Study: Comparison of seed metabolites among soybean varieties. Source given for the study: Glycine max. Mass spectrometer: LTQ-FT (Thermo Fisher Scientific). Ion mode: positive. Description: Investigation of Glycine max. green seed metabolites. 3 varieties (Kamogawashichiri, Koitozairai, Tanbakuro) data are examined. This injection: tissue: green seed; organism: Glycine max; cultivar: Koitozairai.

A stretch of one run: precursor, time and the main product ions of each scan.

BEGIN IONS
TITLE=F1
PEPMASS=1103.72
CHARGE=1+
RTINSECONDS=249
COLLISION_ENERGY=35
339.21 7
391.33 5
485.49 12
486.44 10
607.47 8
647.40 20
648.38 9
665.33 100
666.39 42
667.37 11
745.57 5
892.50 19
893.50 5
1043.48 31
1044.36 20
1045.47 8
1083.62 18
1084.71 14
END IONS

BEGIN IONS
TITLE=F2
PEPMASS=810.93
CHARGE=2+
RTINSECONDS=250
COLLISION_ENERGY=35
666.11 15
679.93 36
680.57 37
722.67 18
728.12 7
736.64 100
737.61 24
788.18 18
789.05 5
793.17 6
793.99 5
994.58 4
1065.58 12
1066.56 6
1164.59 23
1165.64 14
1221.69 8
1222.65 5
END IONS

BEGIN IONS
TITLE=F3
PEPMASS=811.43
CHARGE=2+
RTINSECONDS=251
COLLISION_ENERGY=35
666.11 17
679.85 32
680.53 28
681.60 5
722.45 8
723.20 8
727.75 6
736.66 100
737.64 18
788.05 11
793.56 7
994.57 4
1065.51 9
1066.51 4
1164.62 16
1165.58 9
1221.62 8
1222.63 4
END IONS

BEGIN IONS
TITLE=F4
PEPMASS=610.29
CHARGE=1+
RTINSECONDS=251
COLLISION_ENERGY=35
195.15 15
236.31 6
365.17 13
366.19 5
368.27 9
395.32 4
396.60 10
397.29 95
398.37 20
399.46 4
434.36 4
436.13 14
437.23 5
448.28 100
449.33 30
450.35 4
577.30 26
578.34 8
END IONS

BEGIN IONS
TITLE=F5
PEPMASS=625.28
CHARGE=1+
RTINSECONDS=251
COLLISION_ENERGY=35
195.17 5
322.34 2
324.25 3
354.32 3
363.27 2
381.28 10
382.33 2
395.42 15
396.40 3
411.42 7
413.31 43
414.23 11
448.37 3
450.36 3
593.33 14
594.33 3
607.33 100
608.38 34
END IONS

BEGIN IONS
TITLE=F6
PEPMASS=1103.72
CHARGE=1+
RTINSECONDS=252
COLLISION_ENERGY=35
339.21 8
485.44 19
486.29 16
607.49 9
647.40 27
648.39 13
665.37 100
666.33 37
667.33 9
834.55 8
891.34 7
892.42 18
893.37 11
1043.07 8
1043.68 39
1044.73 12
1083.65 28
1084.70 18
END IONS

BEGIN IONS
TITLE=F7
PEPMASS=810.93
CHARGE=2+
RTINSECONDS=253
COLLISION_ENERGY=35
665.87 12
666.64 11
680.11 58
681.01 14
722.60 14
736.02 7
736.67 100
737.62 25
787.87 10
788.63 14
793.21 7
994.59 5
1065.50 8
1066.56 6
1164.63 19
1165.57 12
1221.61 9
1222.65 7
END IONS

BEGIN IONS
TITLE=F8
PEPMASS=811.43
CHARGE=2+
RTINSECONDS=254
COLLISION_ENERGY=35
665.89 11
666.68 13
679.87 37
680.59 38
681.67 5
722.68 14
727.86 8
736.65 100
737.60 25
787.96 14
788.63 12
793.65 12
1065.59 8
1066.54 5
1164.64 20
1165.63 13
1221.66 8
1222.70 6
END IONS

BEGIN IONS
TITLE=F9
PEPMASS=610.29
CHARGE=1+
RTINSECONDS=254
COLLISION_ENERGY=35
195.13 15
236.18 7
365.26 12
366.37 5
368.24 11
395.43 4
397.22 100
398.32 28
399.32 5
434.32 3
436.28 11
437.27 3
448.26 90
449.28 22
450.41 3
577.32 25
578.38 9
592.30 4
END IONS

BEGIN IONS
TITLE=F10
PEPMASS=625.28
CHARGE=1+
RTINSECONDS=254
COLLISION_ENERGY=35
195.37 2
273.21 3
353.85 4
363.44 3
381.38 9
382.42 4
395.40 17
396.32 5
411.37 7
413.24 68
414.18 13
448.49 4
450.11 2
593.40 16
594.49 5
607.32 100
608.42 48
609.36 3
END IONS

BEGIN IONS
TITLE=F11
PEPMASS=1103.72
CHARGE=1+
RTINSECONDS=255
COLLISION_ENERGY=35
339.31 7
485.34 16
486.38 13
536.28 6
607.33 12
647.43 26
648.38 9
665.35 100
666.37 36
667.42 7
891.42 8
892.45 15
893.43 7
1043.42 40
1044.47 15
1045.48 5
1083.71 26
1084.66 12
END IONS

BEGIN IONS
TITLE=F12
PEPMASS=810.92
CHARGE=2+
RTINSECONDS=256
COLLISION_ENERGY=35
665.84 9
666.49 9
679.83 35
680.57 29
722.70 17
723.56 4
727.75 6
736.68 100
737.59 21
787.97 10
788.66 6
793.20 6
1065.57 9
1066.55 4
1164.57 19
1165.56 11
1221.66 7
1222.63 5
END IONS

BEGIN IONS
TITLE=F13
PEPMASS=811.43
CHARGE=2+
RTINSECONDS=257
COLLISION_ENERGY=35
666.14 25
680.14 87
681.07 15
722.61 19
727.79 11
736.47 100
737.20 88
788.14 21
789.04 8
793.54 10
994.60 5
1065.53 12
1066.64 7
1164.63 30
1165.64 19
1166.61 9
1221.64 11
1222.69 7
END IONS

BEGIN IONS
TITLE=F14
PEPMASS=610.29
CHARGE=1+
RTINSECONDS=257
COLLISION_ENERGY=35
174.21 4
195.12 17
236.24 6
365.33 13
366.26 4
368.28 12
395.24 4
396.40 7
397.29 100
398.28 22
399.33 4
436.25 12
448.31 99
449.28 21
450.23 5
577.28 30
578.33 10
591.36 4
END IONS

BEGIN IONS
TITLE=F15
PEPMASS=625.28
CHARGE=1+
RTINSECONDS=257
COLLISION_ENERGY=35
195.07 6
295.94 2
354.20 4
363.32 3
381.21 9
382.31 2
395.30 16
396.27 6
411.35 6
413.22 65
414.29 20
448.35 3
575.36 3
593.41 18
594.35 7
607.37 100
608.42 40
609.45 2
END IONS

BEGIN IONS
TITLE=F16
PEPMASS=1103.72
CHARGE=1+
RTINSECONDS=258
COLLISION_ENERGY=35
339.26 6
485.38 13
486.27 10
607.45 10
632.32 5
647.43 25
648.31 10
665.36 100
666.38 41
667.41 9
745.31 6
834.67 5
892.50 12
893.47 6
1043.39 31
1044.59 25
1083.67 23
1084.69 16
END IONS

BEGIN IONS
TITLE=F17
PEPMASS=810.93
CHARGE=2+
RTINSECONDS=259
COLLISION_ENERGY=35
666.16 21
679.84 37
680.61 31
722.63 18
723.53 4
727.60 5
736.67 100
737.59 16
788.17 16
793.06 5
793.74 6
1065.56 9
1066.63 4
1164.63 23
1165.62 11
1166.65 6
1221.65 8
1222.61 6
END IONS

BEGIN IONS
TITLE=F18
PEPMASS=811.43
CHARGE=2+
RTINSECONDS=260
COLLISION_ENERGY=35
666.08 21
679.83 36
680.47 30
681.08 12
722.43 8
723.08 7
727.73 8
736.62 100
737.53 27
787.85 10
788.60 11
793.61 6
1065.49 9
1066.52 5
1164.60 22
1165.67 12
1221.56 7
1222.59 7
END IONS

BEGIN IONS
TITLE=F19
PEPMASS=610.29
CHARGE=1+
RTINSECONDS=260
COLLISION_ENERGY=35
195.09 17
236.21 8
365.21 12
366.30 5
368.42 10
369.39 3
395.32 4
396.37 9
397.28 100
398.26 23
399.35 3
434.27 3
436.21 14
448.23 93
449.27 24
577.32 23
578.41 7
592.32 5
END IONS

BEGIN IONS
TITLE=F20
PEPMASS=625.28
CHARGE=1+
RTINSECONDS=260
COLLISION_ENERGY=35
195.24 5
277.78 2
318.20 2
321.27 2
324.39 2
354.17 2
363.32 4
381.33 7
395.30 15
396.35 3
411.21 8
413.20 58
414.28 13
436.22 3
593.36 15
594.40 3
607.40 100
608.40 38
END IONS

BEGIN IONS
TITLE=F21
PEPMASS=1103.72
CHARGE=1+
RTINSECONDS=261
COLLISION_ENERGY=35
485.35 16
486.36 12
504.50 5
536.42 6
607.48 8
647.35 17
648.37 7
665.33 100
666.39 41
667.41 7
891.47 7
892.43 10
893.44 7
1043.46 28
1044.50 14
1083.72 21
1084.64 10
1085.71 8
END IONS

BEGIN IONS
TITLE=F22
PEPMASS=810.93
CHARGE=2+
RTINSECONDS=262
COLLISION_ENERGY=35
666.05 20
679.85 28
680.53 28
722.63 14
723.65 5
727.72 7
736.64 100
737.54 18
788.12 13
793.21 7
994.49 4
1065.64 6
1066.59 6
1164.52 16
1165.61 13
1166.44 4
1221.65 8
1222.67 6
END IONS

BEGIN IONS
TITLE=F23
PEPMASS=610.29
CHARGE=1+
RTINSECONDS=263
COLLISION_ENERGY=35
195.14 18
236.29 8
365.26 15
366.21 5
368.33 9
395.30 5
396.40 10
397.29 100
398.26 22
399.31 4
436.19 13
437.27 3
448.25 96
449.25 24
450.29 3
577.31 25
578.31 7
592.37 3
END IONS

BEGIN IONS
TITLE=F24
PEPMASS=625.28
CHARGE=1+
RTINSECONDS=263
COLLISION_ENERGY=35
195.09 3
294.38 2
324.26 2
353.18 2
354.36 2
381.33 6
395.33 18
396.37 5
411.33 4
413.21 43
414.34 13
448.32 2
591.27 2
593.35 19
594.29 8
599.83 2
607.38 100
608.37 32
END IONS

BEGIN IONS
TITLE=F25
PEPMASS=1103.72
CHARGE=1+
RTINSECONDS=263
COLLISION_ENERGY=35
339.14 5
485.46 8
486.54 11
504.35 5
598.39 5
607.33 14
632.48 6
647.27 20
648.37 12
665.34 100
666.36 41
667.37 7
892.43 11
893.58 7
1043.53 35
1044.58 17
1083.59 18
1084.64 15
END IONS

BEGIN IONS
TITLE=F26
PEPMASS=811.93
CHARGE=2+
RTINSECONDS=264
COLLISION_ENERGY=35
665.85 8
666.55 9
680.08 56
680.97 12
722.71 14
736.64 100
737.63 23
787.88 10
788.57 10
793.15 6
794.00 5
994.46 5
1065.58 9
1066.48 4
1164.54 15
1165.59 10
1221.56 8
1222.57 5
END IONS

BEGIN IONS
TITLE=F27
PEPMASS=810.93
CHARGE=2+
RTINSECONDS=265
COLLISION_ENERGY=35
666.12 17
667.12 4
680.09 57
681.06 13
722.61 16
727.57 5
728.41 4
736.65 100
737.61 18
788.13 14
788.94 7
793.68 6
1065.59 8
1066.54 5
1164.62 17
1165.65 12
1221.66 8
1222.67 7
END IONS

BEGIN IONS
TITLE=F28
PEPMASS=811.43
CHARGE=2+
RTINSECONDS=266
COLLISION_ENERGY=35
666.07 17
667.11 5
679.85 33
680.61 36
722.71 16
727.76 6
736.67 100
737.58 21
787.90 12
788.58 12
793.40 6
994.53 5
1065.51 10
1066.53 5
1164.67 15
1165.58 12
1221.63 9
1222.65 6
END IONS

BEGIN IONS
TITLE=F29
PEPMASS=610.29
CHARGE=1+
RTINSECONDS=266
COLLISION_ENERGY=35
195.17 16
224.26 3
236.21 7
365.36 11
366.38 5
368.29 8
397.28 100
398.29 23
399.26 3
434.25 5
436.20 15
437.27 4
448.31 88
449.35 21
450.38 4
577.32 22
578.45 6
592.33 4
END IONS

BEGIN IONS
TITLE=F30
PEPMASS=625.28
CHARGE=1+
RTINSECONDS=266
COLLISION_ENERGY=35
195.27 3
354.38 2
363.23 2
378.91 2
381.30 6
382.34 2
395.25 14
396.34 7
411.39 6
413.23 48
414.28 13
436.29 2
448.32 3
593.48 13
594.37 9
607.33 100
608.39 25
609.38 5
END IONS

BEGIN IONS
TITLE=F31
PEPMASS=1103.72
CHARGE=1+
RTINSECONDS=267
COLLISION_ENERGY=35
339.21 7
485.28 11
486.34 16
504.34 7
607.36 10
647.37 21
648.34 7
665.38 100
666.30 40
667.45 10
834.57 8
892.46 14
893.42 9
1043.56 42
1044.54 16
1045.45 8
1083.77 20
1084.66 11
END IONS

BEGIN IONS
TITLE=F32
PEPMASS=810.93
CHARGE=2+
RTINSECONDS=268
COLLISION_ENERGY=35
666.18 13
680.14 59
681.07 9
722.59 15
727.78 6
736.63 100
737.56 22
788.15 15
793.18 6
794.07 4
994.48 5
1065.53 10
1066.56 4
1164.61 20
1165.57 10
1166.63 5
1221.70 10
1222.71 6
END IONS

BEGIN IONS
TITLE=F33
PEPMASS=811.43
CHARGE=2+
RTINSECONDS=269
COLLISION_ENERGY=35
665.89 11
666.55 15
680.08 88
681.09 13
722.65 27
723.55 6
728.12 7
736.37 89
737.17 100
788.14 24
789.05 8
793.48 20
1065.54 14
1066.57 7
1164.66 32
1165.62 19
1221.69 11
1222.64 7
END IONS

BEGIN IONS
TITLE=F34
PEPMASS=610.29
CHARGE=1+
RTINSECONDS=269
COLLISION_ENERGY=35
195.14 17
224.23 4
236.22 9
348.20 4
365.27 14
366.41 5
368.32 12
395.20 4
396.60 13
397.32 89
398.42 26
436.17 11
448.26 100
449.25 22
450.34 5
577.35 23
578.37 8
592.29 4
END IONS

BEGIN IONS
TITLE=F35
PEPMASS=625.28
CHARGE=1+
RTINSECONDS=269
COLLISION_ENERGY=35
195.07 5
353.35 2
354.26 3
363.45 3
381.24 10
382.26 4
395.40 13
396.31 4
411.43 7
412.66 4
413.29 49
414.37 13
448.41 2
450.39 4
593.26 14
594.31 5
607.29 100
608.40 28
END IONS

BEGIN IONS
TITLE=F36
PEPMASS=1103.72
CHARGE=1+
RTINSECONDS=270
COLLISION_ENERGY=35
339.23 10
485.32 10
486.25 10
536.29 7
607.37 11
647.40 21
648.42 10
665.34 100
666.36 40
667.37 11
745.31 5
859.41 6
892.47 17
1043.46 38
1044.54 13
1045.72 6
1083.74 19
1084.74 18
END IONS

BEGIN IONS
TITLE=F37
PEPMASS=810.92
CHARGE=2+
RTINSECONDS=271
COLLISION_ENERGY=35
666.18 19
680.13 56
681.14 11
722.39 11
723.18 8
727.83 5
736.63 100
737.62 20
788.11 15
788.97 5
793.62 5
994.52 5
1065.46 8
1164.60 19
1165.60 12
1221.68 8
1222.65 6
1223.69 4
END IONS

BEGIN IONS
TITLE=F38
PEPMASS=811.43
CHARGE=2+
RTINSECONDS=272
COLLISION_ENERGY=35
665.83 14
666.67 9
680.15 56
680.92 7
681.56 6
722.78 15
728.16 6
736.63 100
737.59 21
788.14 14
789.13 5
793.71 6
1065.56 9
1164.56 20
1165.55 11
1166.61 6
1221.63 8
1222.53 5
END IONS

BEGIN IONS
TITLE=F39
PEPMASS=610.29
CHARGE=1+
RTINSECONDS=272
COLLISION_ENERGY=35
174.22 3
195.10 14
236.27 9
365.35 12
366.33 4
368.21 12
369.34 4
395.37 3
397.28 100
398.29 25
399.33 3
436.31 9
448.29 91
449.28 24
577.37 26
578.35 6
592.35 4
593.36 3
END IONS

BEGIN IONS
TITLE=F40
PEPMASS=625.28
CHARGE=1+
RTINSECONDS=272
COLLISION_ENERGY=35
195.18 4
322.36 3
354.35 2
363.35 4
381.33 12
382.34 2
395.26 17
396.42 4
411.33 9
413.29 61
414.35 8
448.29 4
450.30 2
575.20 2
593.28 13
594.40 5
607.34 100
608.42 43
END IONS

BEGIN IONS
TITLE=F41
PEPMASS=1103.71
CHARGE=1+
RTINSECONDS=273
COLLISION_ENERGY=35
339.29 7
485.39 9
486.31 15
607.25 13
647.38 21
648.50 6
665.31 100
666.40 38
746.53 6
891.61 6
892.49 8
893.44 5
971.58 6
1043.47 38
1044.51 15
1045.53 6
1083.75 23
1084.62 12
END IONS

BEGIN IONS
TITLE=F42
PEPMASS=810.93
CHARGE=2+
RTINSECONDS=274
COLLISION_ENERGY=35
666.22 25
680.11 65
681.05 12
722.69 17
723.48 4
727.68 10
736.60 100
737.61 21
788.12 22
789.15 8
793.66 7
994.50 4
1065.60 11
1066.57 6
1164.56 23
1165.60 17
1221.66 13
1222.76 9
END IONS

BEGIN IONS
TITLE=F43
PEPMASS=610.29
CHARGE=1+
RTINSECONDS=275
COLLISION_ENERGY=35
195.15 19
224.24 3
236.25 9
365.25 11
366.23 5
368.20 11
397.24 100
398.29 23
399.32 3
436.26 13
437.30 3
448.27 99
449.25 19
450.30 4
577.33 24
578.33 7
592.29 3
593.36 3
END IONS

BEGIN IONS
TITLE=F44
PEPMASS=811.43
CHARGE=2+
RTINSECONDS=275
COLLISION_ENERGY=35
666.18 15
679.85 28
680.57 29
681.69 5
722.67 13
727.76 6
736.64 100
737.56 15
787.85 10
788.64 9
793.50 11
994.55 5
1065.71 8
1066.61 4
1164.62 16
1165.61 11
1221.63 6
1222.66 5
END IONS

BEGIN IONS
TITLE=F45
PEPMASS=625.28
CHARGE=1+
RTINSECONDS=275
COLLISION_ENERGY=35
195.20 4
238.32 3
336.22 2
363.39 3
381.28 7
395.25 16
396.17 3
411.41 11
413.36 55
414.34 11
450.39 3
549.21 2
575.12 2
593.37 14
594.42 7
607.30 100
608.41 37
609.42 3
END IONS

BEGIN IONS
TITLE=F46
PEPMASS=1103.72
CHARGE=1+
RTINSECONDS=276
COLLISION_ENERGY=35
339.32 10
485.37 12
486.47 8
607.29 14
632.29 8
647.42 20
648.33 11
665.31 100
666.37 32
667.32 8
834.49 8
892.07 15
892.93 11
1043.48 40
1044.48 21
1045.54 9
1083.80 27
1084.75 13
END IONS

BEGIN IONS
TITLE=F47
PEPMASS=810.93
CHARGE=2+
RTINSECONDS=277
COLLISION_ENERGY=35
308.34 4
666.10 18
679.84 40
680.58 33
722.67 15
727.75 6
736.65 100
737.54 17
788.18 13
789.06 5
793.66 6
1065.59 9
1066.51 5
1164.56 18
1165.61 10
1166.71 5
1221.63 9
1222.57 7
END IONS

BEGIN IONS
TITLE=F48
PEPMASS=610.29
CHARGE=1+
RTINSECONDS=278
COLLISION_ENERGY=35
174.22 5
195.14 15
224.14 3
236.17 8
365.36 13
366.43 6
368.26 12
395.37 4
397.27 99
398.37 24
436.27 16
437.37 3
448.31 100
449.31 24
450.27 6
577.38 25
578.34 5
591.44 3
END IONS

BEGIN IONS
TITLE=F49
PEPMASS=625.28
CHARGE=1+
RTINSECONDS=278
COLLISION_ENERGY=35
195.27 6
322.29 3
323.17 2
381.25 16
382.46 4
385.34 2
395.45 25
396.42 6
411.37 7
412.33 3
413.28 61
414.29 12
448.40 2
576.57 4
593.38 20
594.38 5
607.37 100
608.48 37
END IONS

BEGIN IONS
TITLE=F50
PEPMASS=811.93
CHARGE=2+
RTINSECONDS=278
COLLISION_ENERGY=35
665.88 7
666.49 8
680.15 54
681.12 11
722.73 14
727.82 6
736.64 100
737.59 20
787.88 10
788.61 11
793.15 7
793.86 4
1065.61 8
1066.56 5
1164.59 18
1165.52 12
1221.56 8
1222.61 4
END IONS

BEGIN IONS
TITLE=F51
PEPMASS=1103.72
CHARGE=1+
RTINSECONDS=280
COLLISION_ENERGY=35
339.26 7
485.46 10
486.46 9
536.43 6
607.31 11
647.32 20
648.43 7
665.31 100
666.41 40
667.58 7
892.52 14
893.42 7
1043.47 34
1044.55 25
1045.41 5
1083.58 26
1084.69 16
1085.64 6
END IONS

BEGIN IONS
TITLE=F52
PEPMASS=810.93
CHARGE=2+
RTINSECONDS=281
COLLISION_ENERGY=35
666.13 30
680.09 90
681.12 18
722.42 14
723.18 14
727.89 9
736.39 79
737.23 100
788.23 23
793.74 9
994.49 7
1065.57 13
1066.56 8
1164.59 26
1165.56 21
1166.59 7
1221.66 13
1222.58 10
END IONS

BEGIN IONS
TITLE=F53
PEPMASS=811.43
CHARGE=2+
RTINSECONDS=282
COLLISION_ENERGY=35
308.24 8
666.15 25
680.09 82
681.03 21
722.63 22
723.44 9
736.40 100
737.20 87
787.91 18
788.66 12
793.46 19
994.58 7
1065.56 15
1066.70 8
1164.65 32
1165.64 17
1221.72 14
1222.82 8
END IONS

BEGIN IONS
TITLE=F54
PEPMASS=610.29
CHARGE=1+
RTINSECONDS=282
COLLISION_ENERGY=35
195.15 14
236.13 8
336.36 3
365.31 11
366.39 5
368.23 10
380.38 3
395.20 3
397.26 100
398.32 27
399.46 3
436.32 12
437.36 3
448.31 86
449.28 23
450.36 5
577.36 20
578.41 7
END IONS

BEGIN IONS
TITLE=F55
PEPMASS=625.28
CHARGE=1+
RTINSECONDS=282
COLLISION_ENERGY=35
195.13 5
292.13 2
353.54 3
363.38 2
364.64 2
368.30 2
379.35 5
381.37 6
395.35 25
411.39 8
413.24 67
414.26 17
450.15 3
593.42 19
594.42 6
607.32 100
608.38 37
609.53 5
END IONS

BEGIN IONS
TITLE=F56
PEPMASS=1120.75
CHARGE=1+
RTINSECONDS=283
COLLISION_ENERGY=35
369.43 8
485.48 6
487.59 11
570.31 14
570.97 8
598.27 6
665.48 59
666.39 49
667.25 6
892.53 10
893.34 22
973.14 7
1043.59 9
1044.43 53
1045.59 10
1084.56 22
1102.55 100
1103.65 9
END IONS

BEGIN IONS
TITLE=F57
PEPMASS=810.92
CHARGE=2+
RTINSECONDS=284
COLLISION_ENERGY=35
665.90 19
666.63 13
680.12 83
681.12 18
722.72 18
727.88 10
736.40 100
737.07 92
738.05 7
788.18 34
793.32 9
794.08 7
1065.51 13
1066.57 9
1164.58 28
1165.58 18
1221.60 13
1222.71 11
END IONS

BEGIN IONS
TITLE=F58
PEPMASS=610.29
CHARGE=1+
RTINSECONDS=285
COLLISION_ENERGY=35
195.16 17
236.23 7
365.25 14
366.35 5
368.25 11
395.27 3
397.25 100
398.31 26
399.39 5
434.30 3
436.27 14
448.27 100
449.26 24
450.32 4
577.31 28
578.32 8
579.34 3
592.29 3
END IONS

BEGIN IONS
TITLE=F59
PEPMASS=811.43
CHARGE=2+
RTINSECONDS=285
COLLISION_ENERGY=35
666.13 30
680.12 100
681.13 19
722.62 27
736.39 99
737.09 99
737.93 13
788.16 35
793.13 11
793.99 7
994.55 8
1065.54 17
1066.59 12
1164.59 32
1165.56 21
1166.71 8
1221.58 12
1222.67 12
END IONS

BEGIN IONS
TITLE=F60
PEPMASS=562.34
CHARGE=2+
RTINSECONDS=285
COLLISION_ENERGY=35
307.35 6
400.56 17
401.53 5
432.57 11
441.16 5
474.97 9
475.61 6
484.72 4
531.66 18
532.56 8
533.68 100
534.61 33
553.62 13
554.58 4
799.47 5
856.53 12
857.60 7
858.54 5
END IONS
